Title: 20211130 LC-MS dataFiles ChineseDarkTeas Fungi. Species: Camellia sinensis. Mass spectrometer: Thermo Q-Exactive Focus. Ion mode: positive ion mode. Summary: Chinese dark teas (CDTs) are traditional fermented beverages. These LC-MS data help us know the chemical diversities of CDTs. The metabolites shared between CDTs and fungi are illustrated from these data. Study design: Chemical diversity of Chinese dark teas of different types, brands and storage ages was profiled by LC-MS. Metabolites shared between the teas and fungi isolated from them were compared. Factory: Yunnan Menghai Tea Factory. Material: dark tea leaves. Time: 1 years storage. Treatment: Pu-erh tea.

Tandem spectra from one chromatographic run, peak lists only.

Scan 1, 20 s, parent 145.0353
m/z 60.987 I 2 / m/z 78.997 I 5 / m/z 80.993 I 3 / m/z 97.008 I 18 / m/z 99.003 I 6 / m/z 100.112 I 12 / m/z 104.009 I 4 / m/z 122.019 I 100

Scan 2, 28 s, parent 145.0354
m/z 60.987 I 3 / m/z 78.997 I 6 / m/z 80.993 I 2 / m/z 97.008 I 16 / m/z 99.003 I 6 / m/z 100.112 I 12 / m/z 104.009 I 4 / m/z 122.019 I 100

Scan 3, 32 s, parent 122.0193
m/z 52.056 I 2 / m/z 56.965 I 19 / m/z 60.987 I 10 / m/z 70.013 I 4 / m/z 75.091 I 2 / m/z 78.997 I 14 / m/z 79.018 I 15 / m/z 80.993 I 3 / m/z 88.023 I 8 / m/z 93.973 I 2 / m/z 97.008 I 20 / m/z 99.003 I 9 / m/z 122.019 I 100

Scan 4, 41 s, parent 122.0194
m/z 60.987 I 3 / m/z 78.997 I 9 / m/z 80.993 I 3 / m/z 97.008 I 29 / m/z 99.003 I 12 / m/z 104.009 I 4 / m/z 120.024 I 1 / m/z 122.019 I 100

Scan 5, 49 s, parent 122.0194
m/z 60.987 I 4 / m/z 78.997 I 8 / m/z 80.993 I 3 / m/z 97.008 I 29 / m/z 99.003 I 12 / m/z 104.008 I 4 / m/z 120.024 I 1 / m/z 122.019 I 100

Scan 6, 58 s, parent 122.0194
m/z 60.987 I 4 / m/z 78.997 I 10 / m/z 80.993 I 3 / m/z 97.008 I 29 / m/z 99.003 I 12 / m/z 104.009 I 4 / m/z 122.019 I 100

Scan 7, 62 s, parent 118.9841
m/z 68.952 I 100

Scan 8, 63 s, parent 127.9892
m/z 68.952 I 100 / m/z 68.982 I 9 / m/z 77.958 I 4 / m/z 82.014 I 11 / m/z 86.963 I 3 / m/z 86.993 I 26 / m/z 95.968 I 2 / m/z 100.024 I 50 / m/z 105.003 I 63 / m/z 110.009 I 4 / m/z 118.035 I 21 / m/z 123.014 I 16

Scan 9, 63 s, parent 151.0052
m/z 68.952 I 10 / m/z 68.982 I 32 / m/z 82.014 I 33 / m/z 86.993 I 46 / m/z 100.025 I 50 / m/z 105.003 I 28 / m/z 110.009 I 16 / m/z 118.035 I 13 / m/z 128.019 I 100 / m/z 128.935 I 2 / m/z 146.030 I 15

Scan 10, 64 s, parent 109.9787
m/z 68.952 I 100 / m/z 68.982 I 7 / m/z 77.958 I 3 / m/z 77.999 I 10 / m/z 82.014 I 4 / m/z 86.993 I 23 / m/z 87.004 I 41 / m/z 96.009 I 3 / m/z 100.024 I 24 / m/z 105.003 I 50

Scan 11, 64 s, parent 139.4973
m/z 68.952 I 100 / m/z 95.968 I 4 / m/z 116.966 I 7

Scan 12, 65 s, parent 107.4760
m/z 68.952 I 100 / m/z 77.957 I 5 / m/z 86.963 I 2 / m/z 95.968 I 4 / m/z 104.973 I 3

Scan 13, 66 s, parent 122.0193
m/z 60.987 I 3 / m/z 78.997 I 7 / m/z 80.993 I 3 / m/z 97.008 I 31 / m/z 99.003 I 12 / m/z 104.009 I 4 / m/z 120.024 I 1 / m/z 122.019 I 100

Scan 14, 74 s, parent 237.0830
m/z 96.023 I 3 / m/z 115.071 I 3 / m/z 149.012 I 23 / m/z 150.015 I 21 / m/z 177.062 I 5 / m/z 213.923 I 4 / m/z 237.083 I 100

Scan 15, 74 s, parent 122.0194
m/z 60.987 I 3 / m/z 78.997 I 8 / m/z 80.993 I 3 / m/z 97.008 I 33 / m/z 99.003 I 14 / m/z 104.008 I 4 / m/z 120.024 I 1 / m/z 122.019 I 100

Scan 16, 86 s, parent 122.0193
m/z 60.937 I 1 / m/z 60.987 I 11 / m/z 66.961 I 2 / m/z 67.058 I 1 / m/z 78.997 I 16 / m/z 80.993 I 6 / m/z 97.008 I 23 / m/z 99.003 I 10 / m/z 104.009 I 3 / m/z 122.019 I 100

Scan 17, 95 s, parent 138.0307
m/z 78.997 I 4 / m/z 82.989 I 2 / m/z 97.008 I 11 / m/z 99.003 I 7 / m/z 106.004 I 2 / m/z 113.019 I 5 / m/z 115.015 I 36 / m/z 122.020 I 12 / m/z 124.015 I 100 / m/z 133.025 I 16 / m/z 136.035 I 10 / m/z 138.030 I 3

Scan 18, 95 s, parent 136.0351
m/z 60.987 I 4 / m/z 78.997 I 8 / m/z 80.993 I 4 / m/z 97.008 I 15 / m/z 99.003 I 21 / m/z 104.008 I 5 / m/z 111.023 I 4 / m/z 113.019 I 40 / m/z 119.035 I 5 / m/z 122.019 I 100 / m/z 136.035 I 28

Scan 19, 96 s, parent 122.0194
m/z 54.921 I 1 / m/z 60.987 I 5 / m/z 64.893 I 1 / m/z 74.065 I 1 / m/z 78.997 I 11 / m/z 80.993 I 6 / m/z 97.008 I 18 / m/z 99.003 I 10 / m/z 104.009 I 2 / m/z 119.977 I 1 / m/z 122.019 I 100

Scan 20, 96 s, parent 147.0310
m/z 55.935 I 6 / m/z 78.997 I 3 / m/z 97.008 I 10 / m/z 99.003 I 5 / m/z 106.004 I 3 / m/z 122.019 I 3 / m/z 124.015 I 100 / m/z 128.951 I 11 / m/z 142.026 I 17 / m/z 147.031 I 3

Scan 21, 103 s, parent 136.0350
m/z 78.997 I 6 / m/z 80.993 I 5 / m/z 97.008 I 19 / m/z 99.003 I 24 / m/z 104.008 I 5 / m/z 111.023 I 4 / m/z 113.019 I 37 / m/z 122.019 I 100 / m/z 136.035 I 26

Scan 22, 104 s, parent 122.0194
m/z 60.987 I 3 / m/z 78.997 I 9 / m/z 80.993 I 3 / m/z 97.008 I 32 / m/z 99.003 I 12 / m/z 104.009 I 3 / m/z 122.019 I 100

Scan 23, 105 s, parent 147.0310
m/z 55.935 I 7 / m/z 78.997 I 4 / m/z 97.008 I 9 / m/z 99.004 I 5 / m/z 106.004 I 3 / m/z 122.019 I 3 / m/z 124.015 I 100 / m/z 128.951 I 14 / m/z 142.026 I 16 / m/z 147.031 I 4

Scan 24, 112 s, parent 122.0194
m/z 60.987 I 3 / m/z 78.997 I 8 / m/z 80.993 I 3 / m/z 97.008 I 27 / m/z 99.003 I 12 / m/z 104.009 I 4 / m/z 122.019 I 100

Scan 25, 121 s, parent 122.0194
m/z 60.987 I 4 / m/z 78.997 I 9 / m/z 80.993 I 3 / m/z 97.008 I 29 / m/z 99.003 I 13 / m/z 104.009 I 4 / m/z 122.019 I 100

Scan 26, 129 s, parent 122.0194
m/z 60.987 I 4 / m/z 78.997 I 10 / m/z 80.993 I 3 / m/z 97.008 I 27 / m/z 99.003 I 12 / m/z 104.009 I 4 / m/z 120.024 I 1 / m/z 122.019 I 100

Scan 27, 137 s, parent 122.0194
m/z 60.987 I 4 / m/z 78.997 I 8 / m/z 80.993 I 3 / m/z 97.008 I 30 / m/z 99.003 I 12 / m/z 104.009 I 3 / m/z 120.024 I 1 / m/z 122.019 I 100

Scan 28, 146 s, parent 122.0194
m/z 60.987 I 4 / m/z 78.997 I 9 / m/z 80.993 I 2 / m/z 97.008 I 26 / m/z 99.003 I 12 / m/z 104.009 I 4 / m/z 120.024 I 1 / m/z 122.019 I 100

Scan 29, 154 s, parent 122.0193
m/z 60.987 I 4 / m/z 78.997 I 9 / m/z 80.993 I 3 / m/z 97.008 I 30 / m/z 99.003 I 13 / m/z 104.008 I 4 / m/z 112.040 I 1 / m/z 122.019 I 100

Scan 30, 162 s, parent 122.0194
m/z 60.987 I 3 / m/z 78.997 I 9 / m/z 80.993 I 3 / m/z 97.008 I 31 / m/z 99.003 I 13 / m/z 104.009 I 3 / m/z 122.019 I 100

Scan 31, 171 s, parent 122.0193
m/z 60.987 I 3 / m/z 78.997 I 9 / m/z 80.993 I 3 / m/z 97.008 I 28 / m/z 99.003 I 10 / m/z 104.009 I 4 / m/z 120.024 I 1 / m/z 122.019 I 100

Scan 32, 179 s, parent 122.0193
m/z 60.987 I 3 / m/z 78.997 I 9 / m/z 80.993 I 3 / m/z 97.008 I 29 / m/z 99.003 I 12 / m/z 104.009 I 4 / m/z 120.024 I 1 / m/z 122.019 I 100

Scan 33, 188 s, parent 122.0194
m/z 60.987 I 3 / m/z 62.982 I 1 / m/z 78.997 I 8 / m/z 80.993 I 3 / m/z 97.008 I 29 / m/z 99.003 I 12 / m/z 104.009 I 3 / m/z 122.019 I 100

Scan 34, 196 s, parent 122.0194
m/z 60.987 I 4 / m/z 78.997 I 9 / m/z 80.993 I 3 / m/z 97.008 I 31 / m/z 99.003 I 13 / m/z 104.009 I 4 / m/z 120.024 I 1 / m/z 122.019 I 100

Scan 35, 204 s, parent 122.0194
m/z 60.987 I 4 / m/z 78.997 I 8 / m/z 80.993 I 3 / m/z 97.008 I 29 / m/z 99.003 I 12 / m/z 104.009 I 4 / m/z 122.019 I 100

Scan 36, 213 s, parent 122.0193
m/z 60.987 I 4 / m/z 78.997 I 9 / m/z 80.993 I 3 / m/z 97.008 I 29 / m/z 99.003 I 12 / m/z 104.009 I 4 / m/z 120.024 I 1 / m/z 122.019 I 100

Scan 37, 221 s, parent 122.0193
m/z 60.987 I 4 / m/z 78.997 I 8 / m/z 80.993 I 3 / m/z 97.008 I 29 / m/z 99.003 I 13 / m/z 104.009 I 5 / m/z 120.024 I 1 / m/z 122.019 I 100

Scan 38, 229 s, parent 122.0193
m/z 60.987 I 3 / m/z 78.997 I 9 / m/z 80.993 I 3 / m/z 97.008 I 28 / m/z 99.003 I 12 / m/z 104.009 I 4 / m/z 120.024 I 1 / m/z 122.019 I 100

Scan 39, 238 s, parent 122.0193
m/z 60.987 I 3 / m/z 78.997 I 8 / m/z 80.993 I 3 / m/z 97.008 I 32 / m/z 99.003 I 13 / m/z 104.009 I 4 / m/z 122.019 I 100

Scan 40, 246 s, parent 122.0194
m/z 60.987 I 3 / m/z 78.997 I 8 / m/z 80.993 I 3 / m/z 97.008 I 31 / m/z 99.003 I 14 / m/z 104.008 I 4 / m/z 120.024 I 2 / m/z 122.019 I 100

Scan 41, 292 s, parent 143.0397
m/z 51.044 I 6 / m/z 56.965 I 11 / m/z 60.987 I 22 / m/z 61.008 I 5 / m/z 70.013 I 28 / m/z 78.997 I 22 / m/z 79.018 I 69 / m/z 88.023 I 36 / m/z 97.008 I 24 / m/z 102.013 I 7 / m/z 114.115 I 32 / m/z 120.024 I 100

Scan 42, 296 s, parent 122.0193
m/z 56.965 I 7 / m/z 60.987 I 3 / m/z 70.013 I 3 / m/z 78.997 I 8 / m/z 79.018 I 11 / m/z 80.993 I 3 / m/z 84.960 I 1 / m/z 88.023 I 4 / m/z 97.008 I 36 / m/z 99.003 I 13 / m/z 104.009 I 3 / m/z 122.019 I 100

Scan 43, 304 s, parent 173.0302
m/z 80.993 I 5 / m/z 97.008 I 6 / m/z 99.003 I 30 / m/z 104.009 I 7 / m/z 122.019 I 69 / m/z 126.998 I 2 / m/z 132.003 I 19 / m/z 150.014 I 100

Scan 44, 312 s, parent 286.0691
m/z 54.984 I 5 / m/z 135.067 I 6 / m/z 143.910 I 5 / m/z 243.047 I 9 / m/z 245.045 I 7 / m/z 261.057 I 37 / m/z 263.053 I 100 / m/z 286.070 I 25

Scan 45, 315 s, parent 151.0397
m/z 56.965 I 12 / m/z 68.952 I 36 / m/z 68.982 I 31 / m/z 82.014 I 26 / m/z 86.993 I 25 / m/z 100.024 I 56 / m/z 105.004 I 34 / m/z 110.009 I 14 / m/z 118.035 I 6 / m/z 128.019 I 100 / m/z 137.029 I 26 / m/z 146.034 I 32

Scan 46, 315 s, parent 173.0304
m/z 80.993 I 7 / m/z 99.003 I 24 / m/z 104.009 I 18 / m/z 122.019 I 73 / m/z 122.937 I 5 / m/z 132.003 I 34 / m/z 143.872 I 6 / m/z 150.014 I 100 / m/z 152.872 I 5

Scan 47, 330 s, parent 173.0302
m/z 80.993 I 4 / m/z 97.008 I 7 / m/z 99.003 I 30 / m/z 104.009 I 5 / m/z 122.019 I 71 / m/z 132.004 I 18 / m/z 149.980 I 3 / m/z 150.014 I 100 / m/z 173.030 I 3

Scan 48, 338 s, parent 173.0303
m/z 80.993 I 5 / m/z 97.008 I 7 / m/z 99.003 I 28 / m/z 104.009 I 4 / m/z 113.079 I 4 / m/z 122.019 I 77 / m/z 126.999 I 3 / m/z 132.004 I 21 / m/z 150.014 I 100

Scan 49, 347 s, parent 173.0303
m/z 80.993 I 4 / m/z 97.008 I 7 / m/z 99.003 I 29 / m/z 104.009 I 5 / m/z 122.019 I 76 / m/z 126.998 I 3 / m/z 132.004 I 20 / m/z 148.977 I 3 / m/z 149.981 I 3 / m/z 150.014 I 100

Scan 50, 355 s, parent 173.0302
m/z 80.993 I 5 / m/z 97.008 I 7 / m/z 99.003 I 29 / m/z 104.009 I 5 / m/z 122.020 I 74 / m/z 126.998 I 4 / m/z 132.004 I 22 / m/z 148.976 I 3 / m/z 150.014 I 100 / m/z 154.980 I 4

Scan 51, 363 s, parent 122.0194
m/z 56.965 I 18 / m/z 60.987 I 5 / m/z 63.980 I 2 / m/z 70.013 I 3 / m/z 73.917 I 2 / m/z 78.997 I 16 / m/z 79.018 I 26 / m/z 80.993 I 4 / m/z 88.023 I 15 / m/z 97.008 I 19 / m/z 99.003 I 12 / m/z 104.009 I 3 / m/z 120.024 I 3 / m/z 122.019 I 100

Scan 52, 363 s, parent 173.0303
m/z 78.997 I 3 / m/z 80.993 I 5 / m/z 97.008 I 7 / m/z 99.003 I 27 / m/z 104.009 I 4 / m/z 122.019 I 73 / m/z 132.004 I 18 / m/z 150.014 I 100

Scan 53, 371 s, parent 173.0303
m/z 80.993 I 7 / m/z 97.008 I 6 / m/z 99.003 I 30 / m/z 104.009 I 6 / m/z 122.019 I 72 / m/z 132.004 I 21 / m/z 149.941 I 3 / m/z 149.981 I 2 / m/z 150.014 I 100 / m/z 173.030 I 3

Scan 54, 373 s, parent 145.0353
m/z 60.987 I 6 / m/z 78.997 I 10 / m/z 80.993 I 4 / m/z 97.008 I 11 / m/z 99.003 I 5 / m/z 104.009 I 6 / m/z 122.019 I 100

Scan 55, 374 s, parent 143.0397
m/z 56.965 I 39 / m/z 60.958 I 4 / m/z 60.987 I 5 / m/z 61.008 I 5 / m/z 70.013 I 30 / m/z 78.997 I 13 / m/z 79.018 I 100 / m/z 88.023 I 38 / m/z 97.008 I 43 / m/z 100.112 I 4 / m/z 102.013 I 7 / m/z 102.022 I 7 / m/z 114.115 I 21 / m/z 120.024 I 95

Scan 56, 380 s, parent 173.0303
m/z 78.997 I 3 / m/z 80.993 I 5 / m/z 97.008 I 8 / m/z 99.003 I 29 / m/z 104.009 I 5 / m/z 122.019 I 77 / m/z 132.004 I 22 / m/z 149.979 I 3 / m/z 150.014 I 100

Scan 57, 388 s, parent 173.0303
m/z 80.993 I 5 / m/z 97.008 I 7 / m/z 99.003 I 26 / m/z 104.009 I 7 / m/z 122.019 I 74 / m/z 132.004 I 21 / m/z 148.978 I 3 / m/z 150.014 I 100 / m/z 173.030 I 3

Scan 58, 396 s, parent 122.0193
m/z 56.965 I 20 / m/z 60.987 I 12 / m/z 65.015 I 2 / m/z 70.013 I 10 / m/z 78.997 I 13 / m/z 79.018 I 30 / m/z 80.993 I 4 / m/z 88.023 I 14 / m/z 97.008 I 23 / m/z 99.003 I 14 / m/z 104.009 I 2 / m/z 122.019 I 100

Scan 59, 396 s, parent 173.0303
m/z 78.997 I 3 / m/z 80.993 I 5 / m/z 97.008 I 8 / m/z 99.003 I 31 / m/z 104.009 I 6 / m/z 122.019 I 83 / m/z 126.998 I 3 / m/z 132.004 I 22 / m/z 148.977 I 3 / m/z 150.014 I 100

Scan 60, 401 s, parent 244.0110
m/z 56.945 I 1 / m/z 119.068 I 2 / m/z 120.076 I 8 / m/z 156.040 I 8 / m/z 156.050 I 1 / m/z 157.042 I 23 / m/z 202.045 I 4 / m/z 203.048 I 15 / m/z 221.183 I 1 / m/z 228.102 I 1 / m/z 244.011 I 100
